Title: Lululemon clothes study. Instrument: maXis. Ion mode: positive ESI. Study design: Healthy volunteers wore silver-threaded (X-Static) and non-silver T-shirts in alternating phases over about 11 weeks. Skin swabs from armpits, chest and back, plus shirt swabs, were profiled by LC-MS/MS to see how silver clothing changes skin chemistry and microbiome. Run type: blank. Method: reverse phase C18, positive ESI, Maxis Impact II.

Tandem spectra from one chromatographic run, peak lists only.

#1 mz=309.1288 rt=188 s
strong (>30%): 307.156 309.131
medium (5-30%): 151.109 208.144 223.096 237.039 275.156 275.930 285.119 290.997

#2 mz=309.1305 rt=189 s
strong (>30%): 307.151 309.131
medium (5-30%): 83.090 127.036 147.082 167.149 284.931 292.085 293.171 307.123

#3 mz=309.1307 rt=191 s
strong (>30%): 309.128
medium (5-30%): 109.102 113.061 117.093 201.037 210.969 263.070 291.136 300.083 307.152

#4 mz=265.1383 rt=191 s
strong (>30%): 265.138
medium (5-30%): 173.152 191.114 207.145 212.923 213.092 219.928

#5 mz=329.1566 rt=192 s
strong (>30%): 329.158
medium (5-30%): 151.036 209.122 214.907 233.008 289.101 289.141 296.200 299.114 308.986

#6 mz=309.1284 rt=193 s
strong (>30%): 253.916 307.153 309.127
medium (5-30%): 108.083 123.081 167.028 179.045 205.058 249.109 291.133

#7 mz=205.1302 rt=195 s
strong (>30%): 205.133
medium (5-30%): 103.037 175.116 178.118 184.071 186.022 186.073 187.091 188.976
weak (<5%): 170.966

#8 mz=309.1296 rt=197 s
strong (>30%): 309.130
medium (5-30%): 123.043 181.055 189.093 209.113 217.161 231.058 267.126 270.060 301.077

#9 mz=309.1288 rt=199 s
strong (>30%): 309.132
medium (5-30%): 99.082 181.052 194.062 200.868 208.138 219.017 269.063 298.976 299.928

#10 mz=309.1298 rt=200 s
strong (>30%): 309.130
medium (5-30%): 117.070 135.085 209.070 221.076 230.081 264.917 272.093 272.961 293.203

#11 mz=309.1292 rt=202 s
strong (>30%): 309.129
medium (5-30%): 109.062 149.138 160.119 171.120 251.100 292.201 297.099 297.714 307.151

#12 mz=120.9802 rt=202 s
strong (>30%): 84.961 91.028 102.971
medium (5-30%): 120.977

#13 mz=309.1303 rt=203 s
strong (>30%): 309.128
medium (5-30%): 112.048 173.092 175.107 205.030 237.023 245.068 255.088 257.051 307.155

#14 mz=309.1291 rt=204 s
strong (>30%): 309.132
medium (5-30%): 108.047 109.110 127.079 156.018 183.105 214.178 266.973 291.078 293.899

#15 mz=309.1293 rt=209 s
strong (>30%): 309.130
medium (5-30%): 81.071 85.031 92.051 110.062 156.008 156.082 212.142 241.109 272.106

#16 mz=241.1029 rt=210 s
strong (>30%): 241.105
medium (5-30%): 101.058 141.049 186.032 188.972 207.128 217.061

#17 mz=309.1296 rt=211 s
strong (>30%): 309.131
medium (5-30%): 101.062 132.091 156.080 186.144 223.129 230.927 250.153 283.061 307.140

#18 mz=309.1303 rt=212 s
strong (>30%): 309.131
medium (5-30%): 95.083 101.062 129.069 189.128 194.909 219.102 223.100 263.037 269.919

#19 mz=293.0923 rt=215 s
strong (>30%): 113.062 212.868 215.061 247.087 248.091 265.090 293.092
medium (5-30%): 101.058 114.059 274.117

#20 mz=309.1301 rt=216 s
strong (>30%): 309.131
medium (5-30%): 111.114 113.062 155.108 231.144 273.938 291.122 291.195 293.222 307.162

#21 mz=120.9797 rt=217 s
strong (>30%): 84.959
medium (5-30%): 102.015 102.973

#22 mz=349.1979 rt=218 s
strong (>30%): 349.197
medium (5-30%): 113.063 137.062 167.000 280.881 295.190 308.902 313.063 314.135 344.832

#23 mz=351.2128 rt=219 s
strong (>30%): 351.210
medium (5-30%): 173.144 226.953 253.117 284.860 300.055 312.859 349.008 349.165 349.201

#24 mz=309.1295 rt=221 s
strong (>30%): 309.131
medium (5-30%): 102.067 119.086 169.093 207.122 246.147 273.148 285.038 286.958 293.209

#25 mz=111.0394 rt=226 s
strong (>30%): 78.000 79.017 86.999 91.032 99.016 108.962 111.040

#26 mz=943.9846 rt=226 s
strong (>30%): 943.991
medium (5-30%): 208.066 453.272 481.578 509.140 532.306 669.823 728.293 781.056 800.618

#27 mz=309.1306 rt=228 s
strong (>30%): 309.130
medium (5-30%): 211.165 227.076 237.106 250.100 286.072 287.103 292.204 295.197 307.186

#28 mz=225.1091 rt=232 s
strong (>30%): 225.108
medium (5-30%): 93.070 127.108 132.043 166.964 181.087 184.074 196.913 206.976 215.079

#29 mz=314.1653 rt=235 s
strong (>30%): 137.060 149.059 155.061 168.070 253.142 257.067 285.109 297.099 298.078 314.166

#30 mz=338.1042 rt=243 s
strong (>30%): 121.074 172.069 206.089 260.058 263.065 266.098 297.171 319.033 321.242 338.109

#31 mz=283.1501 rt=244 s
strong (>30%): 283.149
medium (5-30%): 90.944 105.061 167.103 209.119 217.114 222.049 237.916 244.080 264.081

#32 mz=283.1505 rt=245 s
strong (>30%): 283.149
medium (5-30%): 128.962 167.074 173.058 182.050 206.058 211.067 222.906 259.092 263.942

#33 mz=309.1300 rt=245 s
strong (>30%): 309.129
medium (5-30%): 99.080 169.112 181.087 221.926 244.921 253.164 261.190 275.203 293.201

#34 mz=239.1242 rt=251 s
strong (>30%): 105.032 239.126
medium (5-30%): 81.069 123.050 152.820 163.078 192.067 236.037

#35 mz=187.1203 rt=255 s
strong (>30%): 187.119
medium (5-30%): 95.083 97.105 100.966 170.963
weak (<5%): 141.962

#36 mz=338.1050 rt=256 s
strong (>30%): 206.101 282.877 283.165 292.909 318.091 321.146 338.101
medium (5-30%): 221.058 264.082 297.037

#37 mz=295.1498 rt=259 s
strong (>30%): 295.150
medium (5-30%): 96.056 129.087 140.063 209.119 248.914 249.137 252.098 253.079 283.118

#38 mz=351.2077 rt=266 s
strong (>30%): 276.860 351.209
medium (5-30%): 292.929 293.148 306.213 307.207 315.157 349.176 349.187

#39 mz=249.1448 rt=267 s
strong (>30%): 170.911 215.076 216.015 225.022 232.929 233.045 238.122
medium (5-30%): 233.112

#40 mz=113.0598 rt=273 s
strong (>30%): 113.060
medium (5-30%): 113.081

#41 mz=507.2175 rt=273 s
strong (>30%): 265.103 266.104 498.497
medium (5-30%): 133.084 195.123 317.161 328.149 370.246 410.936 440.445

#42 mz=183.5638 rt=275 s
strong (>30%): 172.055 179.022 181.061
medium (5-30%): 113.060 124.993 137.130 141.958 142.997 166.989 173.058

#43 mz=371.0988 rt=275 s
strong (>30%): 371.100
medium (5-30%): 113.045 113.061 160.997 187.031 257.072 325.259 343.106 369.093 369.129

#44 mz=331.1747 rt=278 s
strong (>30%): 113.060 114.064 149.059 310.125
medium (5-30%): 199.057 267.869 281.125 310.915 329.197 331.175

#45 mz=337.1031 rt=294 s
strong (>30%): 319.143 337.104
medium (5-30%): 209.044 237.109 266.973 267.979 270.859 280.087 284.887 319.061

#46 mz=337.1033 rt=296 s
strong (>30%): 337.102
medium (5-30%): 84.910 195.099 230.982 231.064 277.139 279.148 294.930 300.059 335.195

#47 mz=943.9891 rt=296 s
strong (>30%): 393.283 542.241 822.318 943.998
medium (5-30%): 227.061 371.335 529.293 597.719 647.702 738.719

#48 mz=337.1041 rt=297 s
strong (>30%): 337.106
medium (5-30%): 145.111 183.102 205.989 209.154 217.040 221.034 252.870 274.100 279.132

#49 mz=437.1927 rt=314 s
strong (>30%): 435.266 437.195
medium (5-30%): 209.085 223.100 242.019 278.882 303.123 318.123 342.971 348.860

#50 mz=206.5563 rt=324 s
strong (>30%): 105.035 106.039 160.987 197.016 204.057
medium (5-30%): 161.999 178.997 180.001 194.965 195.053

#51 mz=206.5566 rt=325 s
strong (>30%): 105.033 197.011
medium (5-30%): 104.993 160.991 178.999 195.021 195.050 196.975 198.016 204.056

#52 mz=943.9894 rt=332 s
strong (>30%): 512.346 607.216 943.995
medium (5-30%): 211.097 412.108 617.085 734.077 828.457 895.186 902.978

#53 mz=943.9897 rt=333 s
strong (>30%): 676.841 943.998
medium (5-30%): 176.118 257.182 321.235 361.126 506.225 582.807 808.239 824.535

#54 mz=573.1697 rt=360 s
strong (>30%): 573.175
medium (5-30%): 98.982 125.097 239.236 266.976 492.765 533.773 536.999 538.003 542.319

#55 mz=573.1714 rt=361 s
strong (>30%): 573.173
medium (5-30%): 192.180 286.088 298.085 393.855 397.111 462.010 469.523 506.203 528.972

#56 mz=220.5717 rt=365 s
strong (>30%): 105.034 106.035
medium (5-30%): 160.997 163.073 179.008 195.057 196.989 197.014 203.104 209.070

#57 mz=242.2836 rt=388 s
strong (>30%): 206.928 242.286

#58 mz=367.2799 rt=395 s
strong (>30%): 245.171 367.281
medium (5-30%): 172.961 239.076 241.199 258.868 291.048 324.205 331.206 365.088

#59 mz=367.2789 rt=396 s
strong (>30%): 367.284
medium (5-30%): 167.095 212.917 222.030 226.959 302.880 347.882 347.971 350.860 358.383

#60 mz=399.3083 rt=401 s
strong (>30%): 399.303
medium (5-30%): 112.994 196.910 255.075 314.810 319.221 320.881 381.873 397.197

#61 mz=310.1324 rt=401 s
strong (>30%): 121.063 137.099 181.071 211.021 212.926 265.251 272.881 299.906 305.074 310.133

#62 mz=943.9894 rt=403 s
strong (>30%): 944.002
medium (5-30%): 275.141 356.866 373.215 386.211 441.739 557.220 573.962 623.669 940.574

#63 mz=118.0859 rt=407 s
strong (>30%): 118.086
medium (5-30%): 102.057
weak (<5%): 91.526

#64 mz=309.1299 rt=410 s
strong (>30%): 309.131
medium (5-30%): 117.084 172.014 233.878 256.869 258.852 264.185 286.982 302.804 307.214

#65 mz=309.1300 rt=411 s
strong (>30%): 309.130
medium (5-30%): 97.066 245.189 247.132 251.083 265.241 301.035 306.916 307.150 307.192

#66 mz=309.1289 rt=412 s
strong (>30%): 309.130
medium (5-30%): 136.931 159.024 171.015 179.090 272.849 293.174 307.221
weak (<5%): 178.092 282.937

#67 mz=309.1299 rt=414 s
strong (>30%): 309.132
medium (5-30%): 107.079 117.093 123.105 232.844 258.868 271.013 273.057 291.082 307.219

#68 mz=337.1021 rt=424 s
strong (>30%): 337.104
medium (5-30%): 199.169 227.271 268.850 301.363 320.888 335.203 335.305

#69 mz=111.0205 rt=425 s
strong (>30%): 87.009 88.004 97.013 98.961 100.015 109.016
medium (5-30%): 88.097

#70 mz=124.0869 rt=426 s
strong (>30%): 124.086
medium (5-30%): 124.037

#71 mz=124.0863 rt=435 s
strong (>30%): 123.092 124.088
medium (5-30%): 124.037

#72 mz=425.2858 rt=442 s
strong (>30%): 425.287
medium (5-30%): 398.361
weak (<5%): 165.160 175.097 296.104 336.766 340.934 375.996 409.258 422.997

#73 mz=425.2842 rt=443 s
strong (>30%): 425.288
weak (<5%): 115.108 287.268 316.803 325.205 380.186 402.234 410.315 411.825 419.229

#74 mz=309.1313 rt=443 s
strong (>30%): 111.082 147.121 185.156 186.141 201.068 219.205 219.857 257.831 276.877 285.883

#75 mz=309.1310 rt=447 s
strong (>30%): 309.130
medium (5-30%): 94.045 131.008 155.017 169.125 173.131 236.873 259.869 262.863 263.245

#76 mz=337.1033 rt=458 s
strong (>30%): 337.106
medium (5-30%): 97.101 202.857 218.875 256.917 261.260 288.796 296.135 302.828 319.267

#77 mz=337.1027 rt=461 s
strong (>30%): 337.104
medium (5-30%): 82.943

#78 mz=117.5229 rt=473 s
strong (>30%): 100.111

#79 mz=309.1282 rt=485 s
strong (>30%): 309.130
medium (5-30%): 143.034 200.862 242.850 292.841

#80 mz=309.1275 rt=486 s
strong (>30%): 162.908 163.913 174.157 236.854 265.254

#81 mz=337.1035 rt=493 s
strong (>30%): 337.105
medium (5-30%): 95.089 122.064 276.883 279.071 293.096 330.933

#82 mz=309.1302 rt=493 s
strong (>30%): 309.128
medium (5-30%): 180.118 307.147

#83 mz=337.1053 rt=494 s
strong (>30%): 337.107
medium (5-30%): 210.833 234.277 264.829 319.164 322.177 335.229

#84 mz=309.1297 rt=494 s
strong (>30%): 309.129
medium (5-30%): 230.873 291.166 305.934

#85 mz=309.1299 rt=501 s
strong (>30%): 309.130
medium (5-30%): 160.913 162.908 221.019 242.841 268.318

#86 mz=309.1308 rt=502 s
strong (>30%): 309.132
medium (5-30%): 97.097 136.075 205.155 240.065 252.927 258.868

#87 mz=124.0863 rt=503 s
strong (>30%): 124.087
weak (<5%): 97.953

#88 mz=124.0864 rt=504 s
strong (>30%): 124.087
medium (5-30%): 123.092 124.039

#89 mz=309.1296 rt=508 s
strong (>30%): 309.128
medium (5-30%): 158.918 162.905 184.888 258.851 289.181

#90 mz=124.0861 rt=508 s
strong (>30%): 124.086
medium (5-30%): 93.958

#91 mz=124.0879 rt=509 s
strong (>30%): 124.087
medium (5-30%): 123.309 123.647 124.036 124.430

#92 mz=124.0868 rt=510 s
strong (>30%): 123.091 124.089
medium (5-30%): 124.042 124.199

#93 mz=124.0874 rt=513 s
strong (>30%): 124.038 124.088
medium (5-30%): 123.092

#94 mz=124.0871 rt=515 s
strong (>30%): 124.087
medium (5-30%): 123.088 124.039 124.059

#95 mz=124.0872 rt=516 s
strong (>30%): 124.088
medium (5-30%): 123.092 123.979 124.037 124.110

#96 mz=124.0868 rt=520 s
strong (>30%): 124.087
medium (5-30%): 123.091 123.966 124.021 124.037

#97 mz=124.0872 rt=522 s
strong (>30%): 124.088
medium (5-30%): 123.093 124.035 124.066
weak (<5%): 124.121

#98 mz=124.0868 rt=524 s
strong (>30%): 124.088
medium (5-30%): 95.085

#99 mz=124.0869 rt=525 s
strong (>30%): 124.088
medium (5-30%): 83.894

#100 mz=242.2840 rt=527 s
strong (>30%): 242.285
medium (5-30%): 224.175

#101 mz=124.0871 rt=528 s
strong (>30%): 124.086
medium (5-30%): 123.037 123.054 123.085 124.033 124.113

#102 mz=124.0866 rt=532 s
strong (>30%): 124.086
medium (5-30%): 79.217

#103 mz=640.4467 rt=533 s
strong (>30%): 640.443
medium (5-30%): 117.089 173.152 231.182 311.202 329.199 484.748 629.479 637.519 638.444

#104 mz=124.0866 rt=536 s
strong (>30%): 123.093 124.087
medium (5-30%): 123.964 123.980 124.035 124.111

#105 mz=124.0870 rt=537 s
strong (>30%): 124.087
medium (5-30%): 123.092 123.971
weak (<5%): 122.860

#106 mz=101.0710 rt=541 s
strong (>30%): 101.071
medium (5-30%): 100.101

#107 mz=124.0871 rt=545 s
strong (>30%): 124.087
medium (5-30%): 123.085 123.909 124.039

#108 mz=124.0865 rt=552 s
strong (>30%): 124.087
weak (<5%): 96.901

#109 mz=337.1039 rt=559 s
strong (>30%): 337.107
medium (5-30%): 80.947 165.918 167.033 181.079 196.098 269.997 290.151 320.189 335.178

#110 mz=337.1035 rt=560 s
strong (>30%): 337.104
medium (5-30%): 168.917 196.123 313.966 320.189
weak (<5%): 221.155

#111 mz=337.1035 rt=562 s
strong (>30%): 337.105
medium (5-30%): 158.039 332.674 334.296 335.214

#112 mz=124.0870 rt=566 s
strong (>30%): 124.086
medium (5-30%): 123.090 123.132 124.036

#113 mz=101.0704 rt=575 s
strong (>30%): 101.071
medium (5-30%): 101.054

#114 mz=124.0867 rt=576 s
strong (>30%): 124.086
medium (5-30%): 96.082

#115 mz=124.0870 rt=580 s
strong (>30%): 124.089
medium (5-30%): 123.092 123.417 123.769 124.035 124.299 124.446

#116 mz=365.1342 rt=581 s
strong (>30%): 365.136
medium (5-30%): 142.168 158.959 208.892 220.928 239.094 249.144 301.219 347.304 363.207

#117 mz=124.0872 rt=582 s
strong (>30%): 124.088
medium (5-30%): 123.097 124.037
weak (<5%): 124.208

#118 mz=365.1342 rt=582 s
strong (>30%): 365.132
medium (5-30%): 115.113 196.866 227.956 255.050 296.862 297.144 319.193 322.235 363.274
